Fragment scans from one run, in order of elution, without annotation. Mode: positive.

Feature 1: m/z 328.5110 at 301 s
84.963,9.4
98.063,14.9
120.080,11.7
128.034,7.8
162.116,9.8
176.085,9.3
177.026,7.8
177.133,10.8
179.152,7.9
181.039,8.7
185.072,25.8
187.044,7.8
195.056,24.6
211.122,15.5
214.135,7.8
216.065,9.4
221.085,8.8
243.041,8.0
250.095,8.1
250.976,9.3
254.256,8.6
256.237,56.7
257.234,12.3
257.259,9.6
266.121,8.2
281.086,9.8
282.102,100.0
283.106,34.0
284.118,19.1
285.102,7.9
300.114,12.1
303.120,9.1
310.098,59.4
311.101,13.3
317.164,8.2
318.103,8.1

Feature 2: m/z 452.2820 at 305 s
84.086,13.6
85.042,14.0
86.099,16.0
98.971,14.0
126.051,20.1
167.064,15.8
169.151,25.3
185.073,17.1
195.053,17.5
205.208,14.0
213.063,19.5
223.208,16.0
226.195,19.0
256.236,46.3
268.122,16.3
280.143,100.0
281.147,14.3
297.252,14.3
308.132,19.0
309.234,14.0
337.283,16.3
350.244,22.8
359.246,18.3
359.744,20.6
361.244,17.8
363.266,18.1
365.289,17.5
366.290,19.1
372.258,35.6
382.285,20.1
394.760,15.6
408.243,14.3
416.757,15.8
417.272,21.8
417.779,16.1
452.281,23.8

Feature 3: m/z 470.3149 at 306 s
120.082,5.9
156.172,7.8
172.110,6.5
182.160,8.9
185.165,8.4
191.167,8.5
197.129,15.5
200.102,15.8
201.088,6.5
205.161,8.1
211.146,5.7
212.103,6.5
215.137,4.8
218.114,6.4
225.124,6.3
240.105,5.4
241.082,7.6
241.204,5.9
256.238,21.2
263.240,7.8
267.247,7.6
282.292,9.3
284.270,100.0
284.320,6.0
285.273,24.5
286.279,5.8
298.289,5.4
308.268,5.8
325.290,4.9
326.281,5.1
343.304,4.8
381.280,4.9
381.315,4.9
391.303,7.5
409.316,35.4
410.318,6.4

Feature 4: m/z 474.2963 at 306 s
86.097,5.1
109.100,3.7
185.158,4.2
198.130,3.6
200.094,3.5
201.088,3.5
225.126,3.3
254.255,3.4
256.237,21.2
257.238,4.4
282.293,4.4
284.268,100.0
285.272,20.2
286.275,6.5
291.240,3.4
308.241,4.3
309.273,3.4
343.304,3.5
350.754,5.2
372.754,4.3
375.206,3.6
381.285,9.2
392.302,3.9
407.260,4.6
409.315,13.5
410.317,5.9
416.291,3.4
430.275,4.8
430.771,7.5
438.778,8.5
439.278,5.0
450.192,3.3
452.776,3.5
460.243,3.8
465.291,3.9
474.295,34.7

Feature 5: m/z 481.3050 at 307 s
101.071,4.1
120.079,8.6
129.101,6.3
136.075,3.5
155.116,3.9
156.174,3.9
182.162,5.3
186.128,3.6
197.128,3.8
200.098,4.4
205.159,4.4
219.117,3.8
256.241,7.0
284.269,100.0
285.270,33.1
286.277,4.2
339.221,4.3
350.755,5.0
350.788,3.5
351.125,3.7
359.260,4.7
359.752,3.5
373.233,4.0
381.760,3.6
400.773,3.5
409.315,9.4
417.250,5.5
423.780,3.8
435.214,3.9
445.784,12.7
446.284,10.8
446.787,4.3
472.302,5.7
472.798,3.6
479.252,6.7
481.306,50.7

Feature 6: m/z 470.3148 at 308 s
86.096,5.6
98.059,2.8
101.070,2.9
110.057,2.9
119.082,4.1
126.057,3.2
155.081,3.8
155.118,4.0
169.133,4.0
182.159,7.7
185.165,6.7
191.164,4.6
195.075,3.6
197.127,6.2
200.103,12.5
201.087,5.1
205.161,5.8
211.143,3.2
213.159,2.7
218.112,3.3
225.124,2.7
230.113,4.4
241.079,6.5
241.201,3.7
261.705,2.6
282.289,8.3
284.269,100.0
285.272,14.9
291.241,4.6
308.267,4.9
325.295,3.8
326.284,3.9
391.305,7.6
392.305,2.7
409.316,32.8
410.318,9.5

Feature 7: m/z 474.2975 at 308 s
86.097,4.0
120.082,2.5
155.116,2.4
185.163,2.7
205.158,2.6
256.236,3.2
282.291,3.0
284.269,100.0
285.272,21.9
286.274,4.1
326.283,2.6
358.758,2.7
359.255,2.5
372.258,3.1
372.753,2.6
374.279,2.1
381.274,2.2
394.273,4.2
394.773,3.5
409.318,9.0
410.318,2.9
411.329,2.2
412.277,2.3
416.767,2.7
429.776,2.6
430.268,5.1
430.762,2.3
433.244,2.5
435.225,2.6
438.782,7.9
439.281,5.0
439.781,2.1
452.284,2.6
465.291,3.0
465.793,3.2
474.297,32.0

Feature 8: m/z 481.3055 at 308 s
84.044,3.3
86.097,2.5
101.070,3.4
168.141,2.6
185.164,2.8
200.100,4.2
218.116,2.7
256.239,4.4
284.269,100.0
285.270,15.0
286.274,3.2
350.749,5.8
358.757,4.6
372.753,3.3
373.255,2.7
381.751,3.4
381.763,3.5
382.264,3.0
395.300,2.9
409.316,8.5
410.324,4.4
417.244,3.9
423.285,5.6
423.779,3.3
433.238,2.5
436.278,2.6
436.782,3.7
437.277,4.7
445.790,9.2
446.288,3.2
447.309,2.5
459.292,2.8
472.303,3.6
472.798,3.7
479.244,5.8
481.305,33.6

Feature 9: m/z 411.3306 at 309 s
56.077,3.4
97.079,4.7
100.040,3.5
102.096,3.7
103.861,3.7
111.075,3.2
115.086,61.9
116.091,6.2
125.070,4.1
129.110,3.2
132.098,3.2
136.078,3.1
146.066,3.5
147.127,3.1
155.083,9.9
157.086,3.6
172.107,26.2
173.110,5.1
196.109,6.5
198.222,100.0
199.225,18.9
214.115,12.5
214.971,3.1
215.125,4.0
224.071,3.3
248.112,3.9
254.089,4.9
260.178,4.0
280.229,4.0
284.274,3.7
297.245,4.4
315.209,3.1
324.237,3.2
330.166,3.2
331.084,3.2
359.254,3.2

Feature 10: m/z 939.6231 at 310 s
109.102,6.8
123.096,5.6
147.122,6.1
191.082,6.5
203.080,6.8
213.087,6.1
227.110,5.7
278.874,6.3
284.268,34.2
334.153,6.4
341.198,5.6
386.249,6.3
435.094,5.6
474.270,6.5
483.741,5.6
484.944,5.9
517.230,5.6
533.251,5.7
539.134,5.6
559.638,5.6
592.133,5.6
617.587,6.0
624.179,5.6
642.190,9.5
657.350,7.0
678.272,6.5
693.828,5.6
715.685,5.6
730.657,5.8
750.950,5.7
761.187,5.6
769.827,6.8
774.285,6.0
922.584,6.3
922.625,7.0
939.623,100.0

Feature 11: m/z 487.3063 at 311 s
90.058,7.5
101.069,5.5
120.080,36.6
121.084,7.2
138.088,5.8
176.104,5.8
182.154,6.4
186.085,5.4
186.094,6.9
195.073,5.9
197.130,13.1
200.105,8.0
201.086,5.7
205.163,18.9
221.130,6.7
225.123,5.1
227.198,5.6
231.116,7.7
241.079,7.2
247.142,7.3
248.236,6.2
249.124,6.3
282.286,12.7
283.285,7.9
284.270,100.0
285.271,17.7
291.243,6.8
308.267,11.7
325.295,8.2
381.313,5.8
391.305,8.6
393.328,6.9
408.327,5.2
409.315,36.8
427.328,8.5
480.386,6.9

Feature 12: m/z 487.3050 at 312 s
101.073,5.0
120.081,33.8
121.085,6.9
155.083,6.3
155.116,4.7
167.076,4.4
175.091,4.7
182.160,9.1
191.160,6.3
196.153,6.5
197.128,9.5
200.102,11.1
201.086,9.3
205.162,8.9
219.151,11.6
221.125,7.6
230.113,14.8
231.110,4.8
241.082,5.0
247.147,5.7
255.193,4.7
282.286,14.9
283.288,5.4
284.268,100.0
285.272,20.9
291.240,7.6
308.264,6.0
325.297,5.7
326.288,4.8
343.304,4.5
374.278,8.3
391.305,10.2
409.316,38.4
410.320,15.7
427.325,6.4
480.389,8.3

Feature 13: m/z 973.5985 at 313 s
87.053,10.3
140.901,10.3
142.952,10.6
145.106,9.2
166.052,9.2
197.069,11.1
202.079,10.3
230.116,13.6
241.080,9.2
284.272,26.3
306.981,10.3
319.171,10.0
326.213,9.0
330.065,10.8
332.261,11.1
349.278,9.3
351.175,9.0
453.105,9.5
463.287,9.0
488.193,9.0
498.293,9.0
504.359,9.8
559.262,9.5
563.486,9.0
622.026,13.5
649.242,9.0
690.597,9.5
695.694,11.5
697.635,9.5
700.899,9.0
749.198,10.1
801.720,9.3
843.887,9.8
928.511,10.6
972.007,10.0
973.600,100.0

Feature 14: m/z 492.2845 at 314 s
86.093,26.1
90.052,13.6
102.078,13.4
113.070,19.6
129.109,20.7
130.061,18.7
149.065,13.8
158.089,22.5
166.863,13.2
169.107,17.4
174.132,13.4
175.087,21.4
175.115,15.6
183.146,14.0
198.150,26.9
203.135,26.7
214.150,15.1
215.118,21.1
238.043,14.7
256.235,18.5
268.178,16.0
284.269,100.0
285.268,34.5
314.145,23.4
326.169,14.7
348.728,16.7
352.208,14.5
368.298,14.5
371.234,16.9
376.233,17.8
381.281,13.6
433.771,22.5
447.256,17.4
458.278,13.2
467.225,13.8
471.252,18.2

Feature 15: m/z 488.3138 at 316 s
84.046,4.5
95.088,5.0
119.078,3.9
170.171,3.4
187.140,3.7
211.150,4.2
213.171,3.3
239.139,3.4
268.241,3.3
282.285,5.3
284.013,3.4
284.269,100.0
284.322,5.2
285.272,26.6
331.174,3.7
346.208,3.9
357.757,3.4
366.279,4.5
366.757,4.1
369.203,3.5
388.765,6.1
391.295,4.1
403.232,3.3
409.313,7.9
421.789,3.4
429.777,3.5
430.287,3.5
443.795,7.9
452.796,10.7
453.305,6.5
453.796,3.3
457.278,3.9
479.306,7.6
479.798,3.4
480.306,3.8
488.311,32.6

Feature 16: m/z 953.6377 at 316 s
129.104,5.8
152.062,5.0
156.074,4.8
174.035,5.0
200.120,4.2
201.049,4.6
210.146,4.6
211.138,7.5
212.098,4.7
214.074,4.3
220.149,4.9
243.180,4.4
254.141,4.3
279.123,4.7
282.291,4.4
284.268,41.9
313.155,4.4
329.159,4.4
341.663,5.4
352.230,4.5
363.166,4.9
405.249,5.0
459.368,4.3
527.296,4.5
550.832,4.2
614.730,5.0
615.056,4.2
639.373,4.8
670.390,4.6
675.211,4.6
676.229,4.5
738.534,4.6
751.697,4.6
771.588,4.4
935.630,5.0
953.639,100.0

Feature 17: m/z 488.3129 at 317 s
86.098,6.1
120.082,7.7
136.078,6.3
158.087,6.1
159.092,12.6
169.129,6.5
197.131,6.7
201.085,5.8
211.149,7.0
240.090,6.5
284.129,7.4
284.160,6.7
284.269,100.0
285.270,12.4
286.267,7.3
318.103,5.9
328.186,8.1
346.203,6.6
357.756,7.1
365.751,10.5
366.764,7.8
380.261,5.9
391.300,7.0
409.316,19.1
414.274,9.7
430.286,5.9
430.767,6.6
434.779,7.1
444.308,7.7
447.260,8.5
452.796,12.3
453.294,13.5
475.247,7.0
479.306,9.7
479.809,7.2
488.314,41.7

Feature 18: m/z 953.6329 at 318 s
116.076,15.0
151.017,13.1
155.087,12.5
199.125,14.0
227.180,12.3
230.120,19.1
231.096,18.9
242.146,11.7
258.102,11.9
284.268,24.8
285.261,24.8
293.164,14.6
301.151,18.0
302.709,12.9
398.752,15.7
473.798,12.9
477.214,13.5
489.903,14.4
497.229,13.3
498.116,12.9
527.821,11.9
564.038,11.7
574.657,12.7
582.916,11.7
583.223,12.3
622.034,16.5
638.187,12.3
643.254,13.3
643.990,16.3
648.234,14.4
749.905,12.5
776.138,14.8
786.161,12.1
874.028,12.7
935.653,12.9
953.639,100.0

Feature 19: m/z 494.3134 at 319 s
119.080,8.6
120.083,29.5
121.082,10.6
129.100,9.2
140.069,8.9
143.083,7.8
155.077,9.1
169.135,16.5
170.190,13.8
172.110,14.1
175.082,17.8
186.120,17.2
188.104,8.7
200.101,13.5
201.085,11.1
205.165,14.0
211.143,14.5
231.112,11.7
233.160,11.2
234.203,8.5
239.141,10.3
244.164,9.9
266.248,13.8
282.292,8.6
284.269,100.0
285.272,28.7
291.245,14.3
298.202,8.2
311.193,9.2
326.282,10.9
343.303,7.8
383.324,8.6
392.304,7.7
409.313,35.0
410.318,20.0
427.330,10.7

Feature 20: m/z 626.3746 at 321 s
84.047,3.5
96.044,2.0
126.055,7.1
144.066,6.6
145.067,2.0
162.073,4.0
228.229,2.1
229.151,4.6
274.930,2.9
289.938,3.0
290.934,2.1
291.938,2.0
294.243,8.2
295.248,3.2
306.236,3.2
311.950,3.1
331.955,3.2
354.262,4.6
372.274,6.5
373.272,2.5
392.971,2.2
415.980,3.9
416.964,3.1
456.986,3.7
458.995,2.7
476.988,3.0
477.996,2.5
478.985,2.5
534.322,2.0
540.004,4.1
541.004,12.8
542.012,5.9
559.023,5.1
622.026,7.8
623.031,100.0
624.034,36.5

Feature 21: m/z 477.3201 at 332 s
86.096,11.2
123.123,7.3
145.075,8.8
156.131,8.7
159.093,9.6
170.048,7.9
177.174,7.9
183.111,13.7
184.102,9.0
185.164,10.7
187.065,11.1
197.126,11.9
200.120,8.3
205.182,11.8
213.101,8.0
216.098,10.5
241.213,7.9
243.119,7.3
252.098,11.2
254.717,13.9
260.997,7.9
275.070,7.8
288.976,8.2
309.230,10.5
310.320,16.4
312.298,100.0
313.304,13.0
314.303,12.8
336.295,7.6
367.272,8.0
403.175,8.5
419.342,9.9
427.353,7.6
437.347,29.7
438.346,16.8
441.227,7.5

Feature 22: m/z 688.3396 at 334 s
96.047,3.9
116.070,20.2
117.073,5.0
183.148,84.8
184.153,6.5
187.157,3.7
211.144,82.2
212.145,4.3
229.154,12.1
229.203,4.6
230.158,4.1
250.060,14.2
252.079,3.8
268.071,34.9
269.081,7.4
279.090,7.1
326.208,33.9
327.210,5.8
334.197,3.9
335.149,100.0
336.152,35.1
337.158,4.1
337.247,4.1
363.143,62.8
364.143,21.4
365.156,9.1
378.905,4.1
460.193,24.9
461.203,4.6
462.184,4.9
515.342,3.8
539.994,4.4
573.288,4.2
590.707,3.9
622.029,4.9
629.355,4.1

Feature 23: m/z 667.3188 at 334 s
98.062,3.5
125.989,3.4
136.080,3.6
167.055,5.0
181.062,4.1
185.067,5.9
211.144,3.5
217.209,3.7
229.151,5.2
231.094,4.1
240.155,3.9
240.759,4.1
245.087,3.5
246.106,3.7
263.138,4.4
264.112,100.0
265.116,21.2
271.115,3.6
272.219,4.4
277.007,3.6
292.108,77.0
293.111,23.7
293.191,4.0
357.690,4.5
365.131,3.6
382.026,3.5
401.006,3.5
416.977,3.6
422.193,4.2
431.515,3.8
443.208,3.6
466.205,3.5
600.979,3.8
622.026,28.1
664.368,29.6
665.366,8.1

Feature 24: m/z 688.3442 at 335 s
111.056,4.1
116.071,19.5
130.053,4.2
131.086,5.1
155.156,4.3
162.063,4.3
183.149,53.5
184.148,10.9
197.128,6.2
198.162,4.2
201.122,4.9
211.144,100.0
212.146,16.6
217.139,4.7
229.153,8.4
250.058,13.9
251.056,5.7
268.071,25.9
268.112,6.2
269.077,14.8
279.079,11.6
280.081,4.3
326.210,30.6
327.209,7.8
335.150,95.8
336.148,38.8
359.851,4.6
363.143,62.3
364.149,19.1
365.153,5.3
432.198,4.9
460.204,22.2
461.194,4.7
573.267,8.5
648.994,4.8
663.337,4.2

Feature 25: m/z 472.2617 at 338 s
81.070,15.7
123.118,15.0
130.064,55.3
137.135,14.2
140.089,14.4
144.081,27.4
146.060,15.4
155.073,14.8
159.085,23.0
164.922,20.7
184.108,18.5
188.070,91.9
197.122,19.7
200.071,42.7
205.094,69.7
210.125,22.0
213.078,22.6
217.098,20.1
224.141,14.2
252.184,14.4
254.110,21.7
265.184,16.7
266.128,16.5
266.186,28.7
271.107,16.9
274.125,15.6
279.187,14.4
290.134,15.6
324.193,100.0
325.199,27.0
341.224,16.1
342.660,14.4
343.198,14.6
348.144,15.6
390.161,14.4
407.224,21.7

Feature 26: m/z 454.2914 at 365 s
59.946,9.3
83.973,11.7
85.998,7.4
104.107,8.3
109.106,10.9
110.075,7.5
121.105,7.7
123.117,9.1
127.087,11.6
133.058,10.6
136.083,8.1
154.081,8.5
165.132,8.9
170.008,9.5
193.013,8.5
196.097,8.9
200.101,8.3
233.120,7.9
239.201,9.5
240.264,8.2
247.092,7.9
268.959,7.5
269.103,8.1
275.235,8.9
295.104,12.2
299.257,100.0
300.257,17.7
311.083,7.5
316.209,8.1
319.086,7.8
323.228,9.5
324.190,11.7
331.218,12.4
363.147,10.4
368.240,7.5
421.078,7.5

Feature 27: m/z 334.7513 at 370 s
86.063,33.7
87.046,6.3
87.070,5.5
95.083,5.8
98.971,6.1
111.086,6.1
127.084,5.5
133.074,5.4
137.128,5.3
149.061,6.5
152.030,5.3
153.102,27.3
154.086,100.0
154.113,5.6
155.089,10.8
160.080,5.4
171.113,19.1
171.142,5.1
172.043,5.8
172.096,39.4
173.101,6.9
189.118,6.9
226.212,5.7
238.151,8.2
239.137,12.9
255.178,4.9
256.164,6.0
257.152,8.5
264.021,5.1
274.174,6.0
281.043,5.0
305.225,7.0
313.106,7.6
324.187,5.6
325.197,5.9
331.218,6.9

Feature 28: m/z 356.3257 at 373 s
97.104,8.8
100.079,8.2
111.114,7.2
144.043,9.2
146.027,8.6
151.144,7.4
153.165,7.2
157.076,9.6
163.115,8.1
164.863,8.3
167.012,8.1
168.113,7.5
175.104,7.6
176.134,7.2
181.072,9.2
191.179,8.1
200.128,9.6
201.012,8.1
207.165,11.3
209.075,9.5
211.101,7.8
225.108,8.5
228.091,9.6
255.181,8.9
279.261,15.3
296.294,8.1
309.074,9.3
310.093,9.8
311.318,7.8
315.305,9.1
316.315,8.5
321.330,8.3
332.761,7.6
337.174,8.3
338.233,7.5
356.325,100.0

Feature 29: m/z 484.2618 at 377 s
101.072,31.5
113.073,36.6
118.072,31.5
123.115,37.4
130.064,37.7
141.065,22.3
144.080,100.0
158.094,79.7
159.091,48.9
168.084,26.9
169.133,25.8
170.064,24.0
171.088,23.8
173.106,32.2
183.118,22.5
185.108,22.3
198.128,24.0
198.150,42.5
201.121,35.5
202.085,48.0
214.153,31.3
215.136,28.6
217.094,90.1
224.142,31.5
229.091,24.5
243.134,27.1
266.191,46.0
267.099,22.2
274.115,36.8
298.211,30.6
307.215,23.4
325.185,40.6
348.137,25.8
353.220,32.6
425.253,26.9
442.270,24.7

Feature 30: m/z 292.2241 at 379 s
86.060,11.6
104.068,9.5
105.105,11.6
109.104,22.6
110.099,12.5
112.073,14.3
114.084,12.5
123.028,11.0
123.116,15.1
132.828,12.3
139.123,11.4
150.127,9.7
153.101,46.6
154.086,94.9
155.089,29.2
156.086,11.7
157.106,15.2
158.099,11.6
159.008,10.8
161.130,13.2
165.143,15.8
169.104,12.8
172.096,100.0
187.138,11.7
189.129,13.8
203.177,10.3
213.043,10.5
225.949,9.9
231.178,10.6
238.157,9.7
239.133,10.5
245.872,12.3
257.150,15.1
259.160,16.1
265.133,10.3
286.154,11.2

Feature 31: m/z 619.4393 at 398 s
168.002,4.0
186.964,3.0
204.974,3.3
250.915,3.8
267.943,5.0
269.934,4.9
269.999,2.9
287.949,4.4
289.941,5.0
290.924,5.3
291.939,5.0
309.948,4.9
329.953,4.3
331.954,13.7
333.944,5.8
351.960,7.7
352.943,4.5
353.954,6.2
354.940,4.4
371.969,4.6
391.976,4.5
393.968,20.1
395.968,5.0
413.976,11.8
415.971,12.8
455.989,22.5
457.984,8.3
475.993,20.4
477.987,37.0
478.981,3.5
495.996,5.1
540.004,100.0
541.006,11.9
558.017,37.7
559.019,3.6
619.441,9.9

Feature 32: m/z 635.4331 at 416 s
84.044,11.7
160.113,11.9
164.927,9.4
223.946,9.4
233.165,9.8
243.091,10.9
250.108,8.7
256.231,16.4
264.835,11.4
268.184,9.3
284.040,8.7
294.050,11.0
315.192,8.9
316.206,8.5
316.966,10.7
319.924,10.0
321.232,14.8
336.242,11.2
340.195,11.6
365.159,9.3
365.275,9.6
366.143,8.4
366.207,10.5
374.242,9.6
385.213,8.4
390.700,8.5
394.288,10.1
417.745,8.7
423.849,9.8
443.317,9.6
462.270,8.7
466.017,11.2
572.250,8.5
619.239,9.1
633.457,73.7
635.429,100.0

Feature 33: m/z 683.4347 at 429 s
93.074,6.6
118.974,5.1
127.031,5.6
133.085,6.2
138.059,4.8
185.088,5.2
206.003,5.4
240.168,4.8
245.860,5.9
246.122,5.2
256.848,4.9
285.805,5.0
298.065,6.3
300.913,4.9
301.142,10.1
302.139,7.7
306.925,6.0
312.027,5.2
314.217,5.4
321.212,4.9
323.257,5.6
335.027,5.7
366.811,5.6
387.238,5.4
402.979,4.9
405.156,8.4
413.097,5.1
437.269,5.0
481.723,5.3
483.260,5.4
571.973,5.1
641.037,6.1
655.878,5.4
667.187,4.7
681.610,5.8
683.431,100.0

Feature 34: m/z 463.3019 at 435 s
98.032,5.8
125.060,5.6
133.064,8.0
134.071,6.3
142.060,6.5
156.074,5.9
163.905,6.8
168.098,8.4
183.006,7.7
185.115,5.6
185.177,5.7
199.086,5.5
209.110,5.7
228.103,6.1
230.031,5.7
233.132,7.2
237.054,5.5
264.198,10.2
266.141,5.9
267.878,8.3
281.010,5.6
301.134,7.5
319.224,6.5
323.250,10.1
324.258,5.7
345.242,6.0
346.236,11.3
358.089,5.7
373.074,6.2
374.180,6.0
377.187,5.5
378.762,5.8
403.183,5.7
413.170,5.5
422.205,5.5
463.305,100.0

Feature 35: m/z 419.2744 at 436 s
106.061,7.1
123.118,6.8
142.055,10.2
149.021,9.7
149.065,9.7
150.059,11.1
153.047,8.4
161.133,7.8
163.153,9.7
192.010,9.9
204.067,6.8
210.013,7.8
239.106,6.9
257.119,7.2
279.051,8.4
283.173,7.7
291.122,8.9
293.135,11.9
297.283,8.4
298.796,6.9
309.260,9.0
312.122,6.5
317.153,7.4
321.148,6.5
321.195,6.8
331.218,6.8
334.177,9.1
335.013,6.3
338.171,8.7
339.221,7.4
340.228,8.9
357.245,6.8
368.908,9.9
372.184,9.6
417.139,6.8
419.277,100.0

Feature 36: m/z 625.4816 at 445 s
125.992,2.2
245.936,1.4
248.918,1.4
287.945,1.4
289.943,1.4
291.937,1.7
311.943,1.4
321.237,2.4
322.241,1.8
323.251,2.2
327.228,19.7
328.233,3.7
329.957,1.5
331.954,3.3
349.965,2.8
351.960,2.4
373.964,1.4
393.968,5.2
394.971,2.1
395.970,1.4
413.975,2.8
415.974,3.7
455.987,4.3
456.991,1.6
457.978,1.5
475.992,6.1
477.989,7.8
478.988,2.8
479.993,1.8
540.005,15.9
541.011,7.1
558.016,4.8
559.022,1.8
622.028,100.0
622.146,1.7
623.031,56.4

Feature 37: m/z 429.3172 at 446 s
93.072,5.5
127.089,6.0
132.100,6.9
134.031,5.3
141.081,6.0
142.103,5.6
169.041,6.1
178.963,6.6
184.887,6.7
189.033,6.6
192.994,5.0
199.173,5.7
204.036,5.2
213.171,7.2
216.928,6.4
217.098,7.2
226.075,5.9
235.963,5.5
272.147,6.6
276.182,5.4
278.039,7.4
284.043,5.8
285.059,5.4
302.142,6.3
315.215,5.6
324.325,11.2
331.211,5.4
335.122,5.6
338.211,7.5
346.050,5.9
352.935,5.4
353.174,5.9
371.199,5.1
382.194,6.6
427.305,5.9
429.317,100.0

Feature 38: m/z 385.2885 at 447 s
95.102,16.5
97.096,13.9
107.965,16.1
114.967,10.7
133.979,10.7
137.133,8.7
142.995,9.2
160.088,9.4
168.056,8.7
184.005,9.9
184.108,9.9
185.093,12.1
193.102,9.6
219.109,8.7
227.146,8.5
232.007,9.4
235.215,9.2
260.778,9.9
261.119,9.2
261.897,8.9
270.268,10.3
271.151,8.1
276.060,8.9
285.043,9.0
303.034,8.1
323.057,13.6
324.269,11.8
325.330,8.7
327.232,17.9
328.231,10.3
337.214,9.4
340.335,8.7
341.241,8.1
345.152,8.9
367.268,9.2
385.290,100.0

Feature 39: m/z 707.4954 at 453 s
111.904,8.3
133.090,11.2
134.977,8.6
135.099,8.6
162.902,7.0
173.012,11.6
181.951,8.2
215.134,7.9
229.152,9.4
244.839,7.6
247.221,8.3
253.147,7.2
264.108,7.2
266.047,8.2
269.857,8.2
281.213,7.8
283.255,7.9
284.164,7.5
291.245,8.0
298.271,10.2
301.065,7.0
301.138,7.0
307.267,7.4
327.225,21.3
328.225,7.5
349.276,7.5
351.153,8.4
390.979,7.1
392.148,8.4
402.329,8.3
405.211,7.4
422.806,7.0
477.896,7.5
509.578,8.0
687.826,7.4
707.492,100.0

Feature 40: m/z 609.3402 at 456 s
120.067,8.6
158.087,8.1
184.895,8.4
185.887,8.1
205.060,11.0
211.145,11.0
239.085,8.9
244.127,9.4
261.217,7.9
264.173,10.5
289.943,9.0
293.208,10.0
306.240,9.5
309.211,9.0
321.234,10.5
322.236,7.8
324.241,12.4
327.231,35.7
328.229,19.9
329.246,10.2
337.196,7.9
338.892,8.9
339.177,10.0
341.230,11.3
349.401,8.2
355.064,8.9
356.170,8.9
356.789,7.9
364.281,10.7
393.231,7.9
399.206,8.9
404.701,9.2
515.781,8.1
528.923,8.1
575.435,8.1
609.336,100.0

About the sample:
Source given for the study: environmental samples
Mass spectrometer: maXis
Preparation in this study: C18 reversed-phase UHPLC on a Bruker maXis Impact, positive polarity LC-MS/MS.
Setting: cave
Material: bacterial isolate
Project: Cave Bacteria Metabolic Profiling
Tags: Cave Bacteria
